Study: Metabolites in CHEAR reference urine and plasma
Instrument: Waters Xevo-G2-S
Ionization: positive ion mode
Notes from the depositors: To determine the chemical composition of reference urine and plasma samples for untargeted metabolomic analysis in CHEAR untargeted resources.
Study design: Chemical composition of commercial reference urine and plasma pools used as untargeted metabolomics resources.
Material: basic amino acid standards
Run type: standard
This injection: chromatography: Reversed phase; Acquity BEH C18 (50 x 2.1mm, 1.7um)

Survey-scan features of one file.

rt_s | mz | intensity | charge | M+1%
358 | 264.093 | 2.6e4 | - | -
358 | 156.081 | 2.0e4 | - | -
358 | 128.063 | 1.2e4 | - | -
358 | 115.055 | 8.3e3 | - | -
358 | 154.067 | 5.3e3 | - | -
358 | 171.105 | 4.6e3 | - | -
358 | 170.097 | 4.2e3 | - | -
358 | 155.074 | 2.5e3 | - | -
358 | 301.083 | 2.1e3 | - | -
359 | 1111.521 | 1.9e3 | - | -
360 | 330.127 | 4.0e4 | - | -
360 | 654.196 | 2.2e3 | - | -
360 | 251.087 | 1.9e3 | - | -
360 | 254.066 | 1.8e3 | - | -
361 | 349.158 | 8.7e4 | 1 | 20
361 | 253.073 | 4.3e3 | - | -
361 | 654.214 | 1.8e3 | - | -
361 | 174.957 | 1.8e3 | - | -
365 | 421.317 | 1.1e5 | - | -
365 | 376.259 | 9.2e4 | 1 | 26
365 | 398.241 | 4.1e4 | - | -
365 | 557.278 | 2.7e4 | 1 | 18
365 | 393.286 | 2.2e4 | - | -
365 | 1111.548 | 8.8e3 | - | -
366 | 315.109 | 2.9e5 | 1 | 17
366 | 629.211 | 2.7e5 | 1 | 34
366 | 274.274 | 3.3e4 | - | -
366 | 519.080 | 1.2e4 | 1 | 21
366 | 628.199 | 4.5e3 | - | -
367 | 371.142 | 2.9e4 | 1 | 22
367 | 460.268 | 1.8e4 | - | -
367 | 251.056 | 9.0e3 | - | -
367 | 437.189 | 5.3e3 | - | -
368 | 266.085 | 1.8e5 | 1 | 14
368 | 327.606 | 3.8e4 | - | -
368 | 251.061 | 2.5e4 | - | -
368 | 168.081 | 9.9e3 | - | -
368 | 154.065 | 4.0e3 | - | -
368 | 491.047 | 3.5e3 | - | -
368 | 472.099 | 2.3e3 | - | -
368 | 167.074 | 2.0e3 | - | -
369 | 269.027 | 9.8e4 | - | -
369 | 271.025 | 3.7e4 | - | -
369 | 471.102 | 8.5e3 | - | -
369 | 575.037 | 4.8e3 | 1 | 27
369 | 268.019 | 4.4e3 | - | -
369 | 572.077 | 3.5e3 | - | -
369 | 169.085 | 3.1e3 | - | -
369 | 492.030 | 2.6e3 | - | -
369 | 574.071 | 2.4e3 | - | -
369 | 289.037 | 2.0e3 | - | -
369 | 236.072 | 1.8e3 | - | -
370 | 286.030 | 6.2e4 | 1 | 15
370 | 571.050 | 3.3e4 | 1 | 30
370 | 575.045 | 5.4e3 | 1 | 24
370 | 205.068 | 1.9e3 | - | -
373 | 141.958 | 2.1e3 | - | -
374 | 559.043 | 6.1e3 | - | -
374 | 279.092 | 4.8e3 | - | -
374 | 559.066 | 4.7e3 | - | -
374 | 556.986 | 2.1e3 | - | -
375 | 555.057 | 5.9e4 | 1 | 22
375 | 559.053 | 1.0e4 | 1 | 14
375 | 290.028 | 2.3e3 | - | -
375 | 296.033 | 1.8e3 | - | -
377 | 415.211 | 1.7e5 | 1 | 20
377 | 460.268 | 1.6e5 | 1 | 28
377 | 437.193 | 1.6e5 | 1 | 25
377 | 432.238 | 3.0e4 | - | -
377 | 453.166 | 1.5e4 | - | -
377 | 119.086 | 8.9e3 | - | -
377 | 499.162 | 3.4e3 | - | -
377 | 446.252 | 3.2e3 | - | -
377 | 135.081 | 2.1e3 | - | -
378 | 438.214 | 3.4e3 | - | -
379 | 300.103 | 4.4e5 | 2 | 34
379 | 599.198 | 4.2e5 | 1 | 33
379 | 301.104 | 7.1e4 | - | -
379 | 621.178 | 3.0e4 | - | -
379 | 292.591 | 1.5e4 | - | -
382 | 1111.573 | 3.7e3 | 1 | 59
383 | 368.086 | 1.7e5 | 2 | 40
383 | 735.164 | 1.2e5 | - | -
383 | 403.132 | 8.3e4 | 1 | 20
383 | 425.113 | 1.7e4 | - | -
383 | 448.188 | 1.2e4 | - | -
383 | 738.157 | 6.0e3 | - | -
383 | 271.027 | 4.7e3 | - | -
383 | 758.146 | 4.0e3 | - | -
383 | 361.078 | 3.3e3 | - | -
383 | 558.273 | 3.1e3 | - | -
383 | 1112.524 | 2.5e3 | - | -
383 | 289.292 | 2.4e3 | - | -
383 | 578.254 | 1.9e3 | - | -
383 | 391.166 | 1.8e3 | - | -
384 | 288.291 | 7.2e3 | - | -
384 | 141.961 | 2.3e3 | - | -
385 | 182.983 | 2.7e3 | - | -
386 | 307.111 | 5.6e5 | 2 | 34
386 | 613.215 | 5.4e5 | 1 | 36
386 | 299.600 | 2.0e4 | - | -
386 | 429.179 | 5.1e3 | - | -
386 | 119.087 | 4.4e3 | - | -
386 | 156.081 | 3.1e3 | - | -
387 | 415.212 | 6.6e4 | 1 | 23
387 | 168.081 | 8.9e3 | - | -
387 | 169.085 | 2.8e3 | - | -
387 | 558.294 | 2.2e3 | - | -
387 | 852.421 | 2.0e3 | - | -
388 | 693.216 | 4.9e5 | - | -
388 | 347.112 | 3.7e5 | - | -
388 | 460.164 | 1.7e5 | - | -
388 | 211.124 | 1.9e4 | 1 | 12
388 | 154.067 | 8.2e3 | - | -
388 | 155.072 | 6.8e3 | - | -
388 | 852.401 | 2.7e3 | - | -
388 | 578.246 | 2.2e3 | - | -
389 | 437.193 | 3.7e4 | - | -
389 | 385.158 | 1.8e4 | 1 | 22
389 | 241.177 | 1.2e4 | - | -
389 | 1112.547 | 3.5e3 | - | -
389 | 391.172 | 2.5e3 | - | -
390 | 256.019 | 4.6e4 | - | -
391 | 182.986 | 2.8e3 | - | -
392 | 170.094 | 1.3e4 | - | -
392 | 170.104 | 5.1e3 | - | -
392 | 110.021 | 1.8e3 | - | -
392 | 1112.515 | 1.7e3 | - | -
393 | 622.179 | 7.0e5 | 1 | 34
393 | 389.127 | 2.9e5 | 1 | 21
393 | 311.594 | 1.3e5 | 2 | 37
393 | 234.058 | 5.4e4 | 1 | 15
393 | 211.123 | 5.1e4 | - | -
393 | 170.097 | 3.7e4 | 1 | 18
393 | 644.158 | 2.0e4 | - | -
393 | 625.175 | 1.9e4 | - | -
393 | 306.104 | 1.4e4 | - | -
393 | 168.081 | 1.3e4 | - | -
393 | 611.194 | 1.3e4 | 1 | 40
393 | 154.066 | 1.2e4 | - | -
393 | 169.089 | 4.7e3 | - | -
393 | 128.062 | 3.4e3 | - | -
393 | 155.064 | 2.5e3 | - | -
393 | 140.049 | 2.4e3 | - | -
396 | 438.191 | 3.1e3 | - | -
396 | 1111.518 | 2.3e3 | - | -
397 | 460.268 | 2.1e4 | - | -
398 | 417.149 | 3.3e4 | - | -
398 | 256.020 | 1.7e4 | - | -
398 | 462.206 | 7.3e3 | - | -
398 | 258.016 | 6.1e3 | - | -
398 | 274.050 | 4.6e3 | - | -
398 | 255.012 | 2.3e3 | - | -
398 | 257.019 | 2.2e3 | - | -
399 | 271.020 | 2.7e3 | - | -
399 | 141.959 | 2.0e3 | - | -
400 | 583.205 | 4.7e4 | 1 | 31
400 | 333.163 | 3.9e4 | - | -
400 | 292.107 | 1.8e4 | 2 | 30
400 | 194.119 | 2.8e3 | 1 | 18
400 | 237.056 | 2.4e3 | - | -
400 | 176.953 | 1.8e3 | - | -
401 | 125.987 | 8.9e3 | 1 | 4
401 | 195.524 | 1.8e3 | - | -
402 | 622.185 | 7.2e3 | 1 | 32
402 | 178.123 | 2.1e3 | - | -
403 | 279.091 | 6.1e3 | - | -
403 | 253.073 | 5.6e3 | - | -
403 | 174.959 | 2.1e3 | - | -
403 | 1111.582 | 1.9e3 | - | -
404 | 102.034 | 8.6e3 | - | -
404 | 1111.536 | 5.0e3 | - | -
404 | 296.032 | 3.0e3 | 1 | 12
404 | 273.031 | 2.1e3 | - | -
406 | 167.013 | 6.5e3 | - | -
407 | 254.065 | 5.1e4 | 1 | 15
407 | 318.600 | 5.8e3 | - | -
407 | 194.121 | 1.9e3 | - | -
408 | 184.987 | 3.5e3 | - | -
408 | 118.087 | 3.5e3 | - | -
409 | 206.079 | 1.9e3 | - | -
410 | 172.112 | 6.9e3 | - | -
410 | 655.221 | 4.1e3 | - | -
411 | 553.194 | 1.3e5 | 1 | 33
411 | 598.252 | 3.2e4 | - | -
411 | 575.171 | 2.9e4 | - | -
411 | 277.101 | 1.8e4 | - | -
411 | 328.116 | 1.4e4 | - | -
411 | 251.087 | 8.7e3 | - | -
411 | 556.180 | 2.6e3 | - | -
411 | 556.210 | 2.5e3 | - | -
412 | 575.201 | 4.6e3 | - | -
413 | 443.199 | 6.0e3 | - | -
413 | 112.018 | 3.5e3 | - | -
414 | 1111.569 | 3.5e3 | - | -
414 | 184.982 | 2.0e3 | - | -
415 | 237.045 | 8.3e3 | - | -
415 | 390.045 | 2.0e3 | - | -
416 | 270.035 | 1.1e7 | 1 | 13
416 | 255.012 | 8.2e5 | 1 | 13
416 | 269.028 | 1.7e5 | - | -
416 | 274.030 | 1.7e5 | 1 | 12
416 | 154.065 | 1.5e5 | - | -
416 | 191.050 | 1.5e5 | - | -
416 | 272.161 | 6.7e4 | - | -
416 | 168.081 | 5.7e4 | 1 | 16
416 | 155.072 | 5.6e4 | - | -
416 | 270.297 | 5.0e4 | - | -
416 | 149.016 | 4.4e4 | 1 | 11
416 | 270.992 | 4.1e4 | - | -
416 | 197.108 | 3.8e4 | 1 | 17
416 | 190.042 | 3.4e4 | - | -
416 | 192.049 | 2.9e4 | - | -
416 | 156.081 | 2.8e4 | - | -
416 | 162.024 | 2.1e4 | - | -
416 | 288.028 | 1.6e4 | - | -
416 | 259.006 | 1.3e4 | - | -
416 | 171.105 | 1.2e4 | - | -
416 | 270.966 | 1.0e4 | - | -
416 | 164.021 | 6.8e3 | - | -
416 | 145.066 | 6.4e3 | - | -
416 | 235.066 | 5.8e3 | - | -
416 | 254.007 | 3.7e3 | - | -
416 | 365.130 | 3.6e3 | - | -
416 | 272.958 | 3.0e3 | - | -
416 | 113.040 | 3.0e3 | - | -
416 | 153.058 | 2.7e3 | - | -
416 | 142.064 | 2.2e3 | - | -
417 | 193.047 | 4.6e4 | - | -
417 | 128.063 | 3.4e4 | - | -
417 | 286.030 | 3.2e4 | - | -
417 | 115.055 | 3.1e4 | 1 | 10
417 | 316.322 | 1.4e4 | - | -
417 | 272.078 | 1.2e4 | - | -
417 | 141.058 | 1.2e4 | - | -
417 | 170.097 | 1.2e4 | - | -
417 | 271.938 | 1.2e4 | 1 | 15
417 | 126.047 | 1.1e4 | - | -
417 | 217.054 | 9.6e3 | - | -
417 | 140.051 | 8.1e3 | - | -
417 | 271.083 | 8.1e3 | - | -
417 | 172.078 | 7.2e3 | 1 | 12
417 | 211.123 | 6.8e3 | - | -
417 | 220.044 | 6.6e3 | - | -
417 | 271.914 | 5.2e3 | - | -
417 | 194.056 | 3.5e3 | - | -
417 | 130.067 | 3.2e3 | - | -
417 | 219.050 | 3.1e3 | - | -
417 | 144.081 | 3.1e3 | - | -
417 | 167.071 | 3.1e3 | - | -
417 | 256.947 | 2.9e3 | - | -
417 | 304.299 | 2.3e3 | - | -
417 | 118.066 | 1.9e3 | - | -
417 | 139.055 | 1.7e3 | - | -
418 | 269.861 | 5.0e3 | - | -
418 | 271.897 | 3.8e3 | - | -
418 | 669.248 | 3.6e3 | 1 | 40
418 | 157.088 | 3.1e3 | - | -
418 | 255.051 | 2.3e3 | - | -
418 | 273.089 | 1.9e3 | - | -
419 | 421.232 | 8.5e5 | 1 | 19
419 | 388.067 | 1.3e5 | 1 | 20
419 | 299.162 | 5.1e4 | - | -
419 | 270.084 | 1.3e4 | - | -
419 | 483.201 | 7.5e3 | - | -
419 | 157.084 | 3.7e3 | - | -
419 | 558.290 | 2.6e3 | - | -
419 | 578.262 | 2.1e3 | - | -
420 | 399.250 | 1.8e6 | 1 | 19
420 | 444.308 | 6.9e4 | 1 | 22
420 | 273.980 | 2.0e3 | - | -
420 | 438.206 | 1.8e3 | - | -
421 | 305.994 | 1.6e4 | - | -
423 | 122.549 | 2.8e3 | - | -
423 | 269.816 | 2.5e3 | - | -
424 | 567.209 | 3.4e5 | - | -
424 | 569.209 | 4.9e4 | - | -
424 | 590.193 | 4.4e4 | - | -
424 | 613.267 | 3.1e4 | 1 | 42
424 | 251.084 | 2.3e4 | - | -
424 | 270.971 | 4.3e3 | - | -
425 | 395.276 | 3.8e4 | 1 | 24
425 | 271.974 | 1.2e4 | - | -
426 | 355.282 | 9.5e3 | - | -
426 | 301.140 | 4.2e3 | - | -
426 | 1111.524 | 3.3e3 | - | -
426 | 157.093 | 2.2e3 | - | -
426 | 284.118 | 2.0e3 | - | -
427 | 557.278 | 1.7e4 | 1 | 17
427 | 158.962 | 2.6e3 | - | -
427 | 186.958 | 1.8e3 | - | -
429 | 157.088 | 3.3e3 | - | -
430 | 501.115 | 1.1e4 | 1 | 18
430 | 418.343 | 3.7e3 | - | -
432 | 194.117 | 2.7e3 | - | -
433 | 395.277 | 3.5e4 | 1 | 24
433 | 418.349 | 1.2e4 | - | -
433 | 355.297 | 3.6e3 | - | -
433 | 283.221 | 2.7e3 | - | -
433 | 1111.587 | 2.0e3 | - | -
433 | 143.997 | 1.9e3 | - | -
434 | 327.245 | 3.1e3 | - | -
434 | 178.124 | 3.0e3 | - | -
434 | 1112.569 | 2.3e3 | - | -
434 | 1112.529 | 2.2e3 | - | -
434 | 418.375 | 1.9e3 | - | -
435 | 270.993 | 3.0e3 | - | -
435 | 458.419 | 2.0e3 | - | -
436 | 102.034 | 8.9e3 | - | -
436 | 330.337 | 6.5e3 | - | -
437 | 537.035 | 1.8e3 | - | -
438 | 269.950 | 3.5e3 | - | -
438 | 507.339 | 3.0e3 | - | -
438 | 551.349 | 2.9e3 | - | -
439 | 303.996 | 3.3e4 | - | -
439 | 419.275 | 1.0e4 | - | -
439 | 463.298 | 1.0e4 | 1 | 17
439 | 458.346 | 5.3e3 | - | -
439 | 502.372 | 5.0e3 | - | -
439 | 375.257 | 3.5e3 | - | -
439 | 442.353 | 3.5e3 | - | -
439 | 131.534 | 3.5e3 | - | -
439 | 174.958 | 2.8e3 | - | -
439 | 266.938 | 2.7e3 | - | -
439 | 414.317 | 2.6e3 | - | -
439 | 398.315 | 2.0e3 | - | -
440 | 620.154 | 1.0e4 | - | -
440 | 592.139 | 3.2e3 | - | -
441 | 470.126 | 2.5e4 | - | -
441 | 737.494 | 4.4e3 | - | -
441 | 597.079 | 3.4e3 | - | -
441 | 621.176 | 2.8e3 | - | -
441 | 171.102 | 2.8e3 | - | -
441 | 235.060 | 1.9e3 | - | -
442 | 605.437 | 3.6e3 | - | -
442 | 644.522 | 3.4e3 | - | -
442 | 688.559 | 2.1e3 | - | -
442 | 270.988 | 1.7e3 | - | -
443 | 556.439 | 2.7e4 | - | -
443 | 644.492 | 2.3e4 | - | -
443 | 649.449 | 1.3e4 | - | -
443 | 601.471 | 9.3e3 | - | -
443 | 184.986 | 5.3e3 | - | -
443 | 140.993 | 2.2e3 | - | -
443 | 269.930 | 1.9e3 | - | -
444 | 512.413 | 2.6e4 | - | -
444 | 557.452 | 4.9e3 | - | -
444 | 469.392 | 4.5e3 | - | -
444 | 557.430 | 3.7e3 | - | -
444 | 540.440 | 2.9e3 | - | -
444 | 271.981 | 2.9e3 | - | -
444 | 225.912 | 2.3e3 | - | -
444 | 474.040 | 1.8e3 | - | -
445 | 429.318 | 2.6e4 | 1 | 11
445 | 473.343 | 2.2e4 | - | -
445 | 517.371 | 1.5e4 | - | -
445 | 424.360 | 8.0e3 | - | -
445 | 662.201 | 4.7e3 | - | -
445 | 513.409 | 4.0e3 | - | -
445 | 380.336 | 2.5e3 | - | -
445 | 253.069 | 2.1e3 | - | -
446 | 269.991 | 8.8e3 | - | -
446 | 474.021 | 7.3e3 | 1 | 20
446 | 385.289 | 6.8e3 | - | -
446 | 558.270 | 2.1e3 | - | -
448 | 274.026 | 5.5e3 | - | -
450 | 240.034 | 1.1e5 | 1 | 11
450 | 244.029 | 1.1e4 | - | -
450 | 227.007 | 8.6e3 | - | -
450 | 178.122 | 3.0e3 | - | -
450 | 188.028 | 2.2e3 | - | -
451 | 341.264 | 1.9e4 | - | -
451 | 429.318 | 1.8e4 | - | -
451 | 385.304 | 8.6e3 | 1 | 10
451 | 297.242 | 5.7e3 | - | -
451 | 319.285 | 4.7e3 | - | -
451 | 452.396 | 3.6e3 | - | -
451 | 386.292 | 3.4e3 | - | -
451 | 174.958 | 3.2e3 | - | -
451 | 336.317 | 2.9e3 | - | -
451 | 424.352 | 2.6e3 | - | -
451 | 558.299 | 2.2e3 | - | -
452 | 111.020 | 1.3e4 | - | -
452 | 364.335 | 3.1e3 | - | -
452 | 269.948 | 2.4e3 | - | -
453 | 557.279 | 1.8e4 | 1 | 17
453 | 139.989 | 1.4e4 | - | -
453 | 141.984 | 5.7e3 | - | -
453 | 1111.534 | 5.0e3 | - | -
453 | 253.073 | 2.6e3 | - | -
453 | 473.395 | 1.9e3 | - | -
454 | 1111.557 | 4.7e3 | - | -
454 | 1112.574 | 2.6e3 | - | -
455 | 303.996 | 1.6e5 | 1 | 12
455 | 307.991 | 2.2e4 | - | -
455 | 288.972 | 1.2e4 | - | -
455 | 112.019 | 5.0e3 | - | -
455 | 122.547 | 3.7e3 | - | -
455 | 186.982 | 1.8e3 | - | -
456 | 356.077 | 5.2e5 | 1 | 22
